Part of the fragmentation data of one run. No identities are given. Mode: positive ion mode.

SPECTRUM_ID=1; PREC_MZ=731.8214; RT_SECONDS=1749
#m/z, int
59.049, 716
73.028, 382
81.031, 378
87.044, 508
89.060, 953
101.060, 794
103.076, 971
115.076, 749
117.091, 999
133.086, 400
//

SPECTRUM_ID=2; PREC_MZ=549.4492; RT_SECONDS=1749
#m/z, int
59.049, 200
73.028, 159
81.031, 157
81.070, 94
87.044, 90
89.060, 160
99.080, 101
101.061, 142
103.076, 178
549.449, 999
//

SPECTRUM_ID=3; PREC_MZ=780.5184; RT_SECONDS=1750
#m/z, int
59.049, 387
89.060, 729
99.081, 402
101.060, 461
103.075, 856
115.076, 598
117.091, 753
563.505, 715
564.508, 999
565.511, 523
//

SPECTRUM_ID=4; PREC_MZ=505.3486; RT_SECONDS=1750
#m/z, int
67.054, 111
71.085, 133
81.070, 160
95.085, 183
109.100, 153
123.116, 156
195.100, 688
251.126, 329
311.259, 304
505.350, 999
//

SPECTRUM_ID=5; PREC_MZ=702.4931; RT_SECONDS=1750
#m/z, int
59.049, 344
89.060, 380
99.080, 301
101.060, 367
103.075, 735
115.075, 430
117.091, 603
449.337, 403
563.504, 999
564.506, 377
//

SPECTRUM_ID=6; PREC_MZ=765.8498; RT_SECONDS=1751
#m/z, int
59.049, 355
81.031, 349
89.060, 703
99.081, 509
101.060, 562
103.075, 994
115.076, 761
117.091, 999
147.102, 499
161.117, 478
//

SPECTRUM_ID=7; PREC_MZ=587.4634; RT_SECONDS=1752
#m/z, int
59.049, 314
73.028, 168
87.044, 170
89.060, 454
101.060, 214
103.076, 283
117.092, 267
311.259, 205
333.239, 166
587.466, 999
//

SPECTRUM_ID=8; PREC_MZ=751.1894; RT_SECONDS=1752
#m/z, int
89.060, 474
99.081, 330
101.060, 422
103.075, 999
115.075, 597
117.091, 988
161.118, 315
175.133, 341
219.159, 328
233.175, 346
//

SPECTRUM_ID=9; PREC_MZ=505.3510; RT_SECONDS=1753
#m/z, int
81.071, 121
83.086, 177
89.061, 83
95.085, 156
97.101, 121
109.101, 116
195.100, 637
251.126, 278
311.259, 375
505.352, 999
//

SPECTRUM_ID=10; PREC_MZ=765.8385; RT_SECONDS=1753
#m/z, int
59.049, 414
89.060, 645
99.080, 550
101.060, 475
103.076, 999
115.075, 617
117.092, 868
147.102, 400
161.118, 388
205.144, 428
//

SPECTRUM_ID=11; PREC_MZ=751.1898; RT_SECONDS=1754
#m/z, int
59.049, 536
87.044, 374
89.060, 611
99.081, 485
101.060, 631
103.076, 959
115.076, 750
117.091, 999
161.117, 427
219.160, 426
//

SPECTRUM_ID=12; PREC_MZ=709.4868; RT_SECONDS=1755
#m/z, int
59.049, 436
89.060, 465
99.081, 392
101.060, 431
103.075, 999
115.076, 471
117.091, 955
161.118, 380
175.134, 334
233.175, 337
//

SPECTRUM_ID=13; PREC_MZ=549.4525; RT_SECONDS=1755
#m/z, int
59.049, 148
73.029, 106
83.086, 64
89.060, 154
95.085, 65
101.060, 64
103.075, 172
117.092, 143
307.230, 57
549.450, 999
//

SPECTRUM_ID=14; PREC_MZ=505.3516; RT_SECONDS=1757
#m/z, int
67.054, 63
71.086, 62
81.069, 59
85.101, 89
95.085, 125
195.100, 377
251.127, 183
311.259, 323
312.261, 58
505.350, 999
//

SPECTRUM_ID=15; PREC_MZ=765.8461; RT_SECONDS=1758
#m/z, int
59.049, 407
89.060, 551
99.080, 414
101.060, 451
103.076, 926
115.076, 599
117.091, 999
147.102, 383
161.117, 427
175.133, 305
//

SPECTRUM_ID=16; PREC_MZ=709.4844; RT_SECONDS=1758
#m/z, int
59.049, 335
89.060, 592
99.081, 308
101.060, 406
103.076, 999
115.075, 507
117.091, 940
161.117, 427
175.133, 301
219.160, 303
//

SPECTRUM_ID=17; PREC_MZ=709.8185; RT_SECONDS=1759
#m/z, int
59.049, 634
73.029, 310
87.044, 391
89.060, 803
99.081, 295
101.060, 471
103.076, 999
115.076, 551
117.091, 923
161.118, 283
//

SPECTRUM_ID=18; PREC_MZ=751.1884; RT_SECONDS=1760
#m/z, int
59.049, 329
87.044, 297
89.060, 456
99.081, 375
101.060, 520
103.075, 999
115.076, 669
117.091, 819
161.118, 305
219.160, 348
//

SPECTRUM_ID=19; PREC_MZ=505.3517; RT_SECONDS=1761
#m/z, int
81.071, 87
83.086, 102
95.086, 103
109.101, 146
123.117, 85
195.100, 469
251.128, 110
311.259, 264
312.266, 79
505.351, 999
//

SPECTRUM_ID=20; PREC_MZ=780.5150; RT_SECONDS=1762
#m/z, int
89.060, 377
99.080, 305
101.060, 365
103.075, 572
115.075, 410
117.091, 583
161.117, 275
563.505, 673
564.507, 999
565.511, 548
//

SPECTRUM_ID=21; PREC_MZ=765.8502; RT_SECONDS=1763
#m/z, int
59.049, 363
89.060, 659
99.081, 415
101.060, 570
103.076, 873
115.075, 603
117.091, 999
147.102, 420
161.118, 396
205.144, 379
//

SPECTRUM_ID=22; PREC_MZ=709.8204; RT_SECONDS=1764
#m/z, int
59.049, 402
89.060, 530
101.060, 407
103.076, 821
115.076, 462
117.091, 999
147.102, 295
161.117, 372
175.133, 258
233.175, 253
//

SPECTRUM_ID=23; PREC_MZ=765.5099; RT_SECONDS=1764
#m/z, int
59.049, 387
89.060, 661
99.081, 439
101.060, 524
103.076, 974
115.076, 752
117.091, 999
147.102, 497
161.118, 433
219.160, 426
//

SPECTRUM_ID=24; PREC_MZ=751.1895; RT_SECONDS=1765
#m/z, int
59.049, 436
81.031, 310
89.060, 530
99.081, 380
101.060, 443
103.076, 740
115.075, 708
117.091, 999
161.118, 391
175.133, 314
//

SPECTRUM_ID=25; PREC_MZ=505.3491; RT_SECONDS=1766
#m/z, int
85.101, 119
95.086, 210
97.101, 76
109.101, 107
195.100, 620
196.102, 99
251.126, 176
311.258, 338
502.378, 92
505.351, 999
//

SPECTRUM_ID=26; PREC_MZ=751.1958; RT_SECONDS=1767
#m/z, int
59.049, 408
89.060, 485
99.081, 464
101.060, 539
103.076, 911
115.076, 674
117.091, 999
161.117, 318
175.134, 300
219.159, 291
//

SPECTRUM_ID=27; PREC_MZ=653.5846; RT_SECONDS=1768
#m/z, int
59.049, 500
87.044, 433
89.059, 702
99.081, 365
101.060, 595
103.076, 809
115.076, 562
117.091, 999
379.333, 469
653.585, 605
//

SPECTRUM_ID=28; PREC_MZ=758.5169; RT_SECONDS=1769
#m/z, int
59.049, 469
73.028, 337
87.044, 350
89.060, 678
99.081, 495
101.060, 621
103.076, 999
115.076, 490
117.091, 908
161.117, 340
//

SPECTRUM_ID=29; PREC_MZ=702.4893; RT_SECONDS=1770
#m/z, int
59.049, 342
81.031, 295
89.060, 424
101.060, 294
103.075, 649
115.076, 452
117.092, 775
449.337, 291
563.504, 999
564.508, 423
//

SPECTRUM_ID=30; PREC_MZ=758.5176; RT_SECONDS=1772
#m/z, int
59.049, 373
89.060, 600
99.081, 489
101.060, 561
103.076, 906
115.076, 676
117.091, 999
147.102, 387
161.118, 384
219.160, 402
//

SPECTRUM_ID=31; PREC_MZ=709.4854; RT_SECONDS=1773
#m/z, int
59.049, 432
89.060, 649
99.080, 384
101.060, 481
103.076, 918
115.076, 667
117.091, 999
147.102, 315
161.118, 328
175.133, 326
//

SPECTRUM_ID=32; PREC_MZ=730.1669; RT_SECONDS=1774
#m/z, int
59.049, 595
81.031, 384
89.060, 773
99.081, 491
101.060, 540
103.075, 913
115.076, 707
117.091, 999
161.117, 589
175.133, 430
//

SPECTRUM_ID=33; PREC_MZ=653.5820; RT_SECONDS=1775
#m/z, int
59.049, 503
89.060, 514
101.060, 352
103.075, 999
115.075, 433
117.091, 843
365.316, 511
379.332, 510
397.342, 444
653.583, 890
//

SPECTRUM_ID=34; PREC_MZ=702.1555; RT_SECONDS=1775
#m/z, int
59.049, 412
89.060, 514
99.081, 393
101.060, 360
103.075, 754
115.075, 575
117.091, 828
147.102, 296
563.504, 999
564.507, 351
//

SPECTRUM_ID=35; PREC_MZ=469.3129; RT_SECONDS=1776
#m/z, int
71.085, 21
81.070, 21
83.085, 17
85.101, 25
89.059, 36
212.108, 22
285.174, 18
311.186, 14
467.304, 28
469.314, 999
//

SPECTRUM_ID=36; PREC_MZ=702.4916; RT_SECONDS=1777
#m/z, int
59.049, 405
89.060, 464
99.081, 333
101.060, 342
103.075, 671
115.075, 476
117.091, 836
175.133, 282
563.504, 999
564.508, 397
//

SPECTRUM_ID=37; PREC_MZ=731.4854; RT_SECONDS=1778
#m/z, int
59.049, 399
89.060, 590
99.080, 460
101.060, 390
103.075, 895
115.076, 762
117.091, 999
133.086, 355
147.101, 331
161.117, 383
//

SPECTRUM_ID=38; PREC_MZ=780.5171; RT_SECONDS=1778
#m/z, int
59.049, 386
89.060, 416
99.081, 360
101.060, 447
103.075, 702
115.076, 539
117.091, 793
563.504, 716
564.508, 999
565.510, 623
//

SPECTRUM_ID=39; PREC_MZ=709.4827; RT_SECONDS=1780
#m/z, int
59.049, 373
89.060, 500
101.060, 396
103.075, 831
115.075, 406
117.091, 999
161.118, 295
175.133, 303
219.159, 327
233.175, 294
//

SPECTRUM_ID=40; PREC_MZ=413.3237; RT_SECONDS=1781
#m/z, int
85.102, 32
95.085, 30
97.102, 22
366.409, 102
371.163, 29
378.410, 68
396.421, 235
397.423, 40
410.436, 37
413.324, 999
//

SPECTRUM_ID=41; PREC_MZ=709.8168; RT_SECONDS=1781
#m/z, int
59.049, 345
87.044, 263
89.060, 568
99.081, 370
101.060, 354
103.075, 789
115.075, 482
117.091, 999
161.117, 295
233.175, 299
//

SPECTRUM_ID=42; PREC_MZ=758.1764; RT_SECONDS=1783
#m/z, int
59.049, 442
89.060, 572
99.080, 426
101.060, 443
103.076, 787
115.075, 666
117.091, 999
147.102, 406
161.118, 424
219.159, 355
//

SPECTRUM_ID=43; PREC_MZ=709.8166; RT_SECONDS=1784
#m/z, int
59.049, 417
89.060, 551
99.081, 309
101.060, 402
103.076, 716
115.075, 486
117.091, 999
147.102, 276
161.118, 299
233.175, 283
//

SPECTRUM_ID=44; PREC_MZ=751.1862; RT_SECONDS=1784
#m/z, int
59.049, 433
81.031, 363
89.060, 497
99.080, 388
101.060, 601
103.076, 882
115.075, 744
117.091, 999
161.118, 510
219.159, 368
//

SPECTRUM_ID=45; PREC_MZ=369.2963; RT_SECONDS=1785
#m/z, int
71.049, 36
81.070, 81
95.086, 32
97.099, 49
115.087, 44
181.047, 32
203.071, 99
245.036, 34
327.232, 53
369.296, 999
//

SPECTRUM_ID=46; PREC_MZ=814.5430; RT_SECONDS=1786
#m/z, int
59.049, 406
89.060, 698
99.080, 470
101.060, 514
103.076, 999
115.076, 767
117.091, 970
161.117, 457
175.133, 376
219.160, 493
//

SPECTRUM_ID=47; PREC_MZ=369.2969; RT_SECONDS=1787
#m/z, int
85.103, 26
88.076, 33
111.117, 29
184.890, 24
191.181, 28
203.071, 132
294.097, 28
327.232, 44
367.132, 31
369.298, 999
//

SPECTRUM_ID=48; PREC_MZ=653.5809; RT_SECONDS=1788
#m/z, int
59.049, 659
89.060, 564
103.075, 674
115.075, 394
115.087, 999
117.091, 625
365.317, 405
379.333, 777
383.328, 347
397.343, 572
//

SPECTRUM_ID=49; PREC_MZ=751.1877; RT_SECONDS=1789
#m/z, int
59.049, 406
81.031, 324
89.060, 466
99.081, 461
101.060, 495
103.075, 999
115.076, 635
117.091, 950
161.118, 379
219.159, 313
//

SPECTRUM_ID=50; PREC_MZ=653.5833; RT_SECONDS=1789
#m/z, int
59.050, 239
89.060, 406
103.075, 504
115.075, 308
117.091, 661
233.175, 235
365.317, 320
379.333, 644
397.343, 366
653.583, 999
//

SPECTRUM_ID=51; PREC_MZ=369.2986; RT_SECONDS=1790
#m/z, int
91.056, 23
109.101, 40
133.101, 27
146.031, 22
202.063, 35
203.072, 57
327.233, 39
335.206, 22
349.067, 29
369.298, 999
//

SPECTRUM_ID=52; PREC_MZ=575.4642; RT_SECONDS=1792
#m/z, int
59.049, 385
73.029, 298
87.044, 288
89.060, 566
99.081, 174
101.060, 355
103.075, 698
115.076, 256
117.091, 231
575.465, 999
//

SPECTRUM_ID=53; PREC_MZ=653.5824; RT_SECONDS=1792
#m/z, int
59.049, 489
89.060, 522
101.060, 405
103.076, 717
115.076, 437
115.087, 938
117.091, 727
365.317, 425
379.332, 999
397.344, 629
//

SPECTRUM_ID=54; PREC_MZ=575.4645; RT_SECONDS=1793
#m/z, int
59.049, 323
73.028, 312
81.031, 189
85.065, 149
87.044, 221
89.060, 483
101.060, 347
103.076, 488
117.092, 244
575.466, 999
//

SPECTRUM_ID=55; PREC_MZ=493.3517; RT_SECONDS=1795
#m/z, int
59.049, 98
71.084, 75
89.059, 132
95.086, 61
101.072, 42
195.099, 44
251.125, 77
337.236, 74
491.298, 106
493.348, 999
//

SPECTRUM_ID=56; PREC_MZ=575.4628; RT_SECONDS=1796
#m/z, int
59.049, 362
73.028, 311
81.031, 187
87.080, 127
89.060, 322
101.060, 230
103.076, 469
115.076, 129
117.091, 360
575.465, 999
//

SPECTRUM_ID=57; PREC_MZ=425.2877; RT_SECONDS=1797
#m/z, int
88.076, 49
89.060, 41
97.101, 45
155.107, 43
301.139, 33
385.177, 70
386.179, 33
423.236, 48
423.273, 49
425.288, 999
//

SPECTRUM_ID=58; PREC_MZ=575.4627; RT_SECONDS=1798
#m/z, int
59.049, 201
73.029, 170
85.064, 102
87.044, 143
89.060, 402
101.060, 230
103.075, 240
115.075, 101
117.091, 152
575.464, 999
//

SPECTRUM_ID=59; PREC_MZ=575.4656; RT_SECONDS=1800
#m/z, int
59.049, 243
73.028, 142
81.031, 97
87.044, 208
89.060, 299
101.060, 168
103.075, 253
115.075, 92
117.092, 160
575.465, 999
//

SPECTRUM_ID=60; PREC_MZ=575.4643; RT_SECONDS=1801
#m/z, int
59.049, 262
73.028, 260
81.030, 125
87.044, 93
89.059, 247
101.060, 213
103.076, 217
115.075, 136
117.091, 208
575.465, 999
//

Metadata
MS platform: maXis
Study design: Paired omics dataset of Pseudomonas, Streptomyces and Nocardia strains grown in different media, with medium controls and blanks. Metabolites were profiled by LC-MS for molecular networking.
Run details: run type: blank
Project: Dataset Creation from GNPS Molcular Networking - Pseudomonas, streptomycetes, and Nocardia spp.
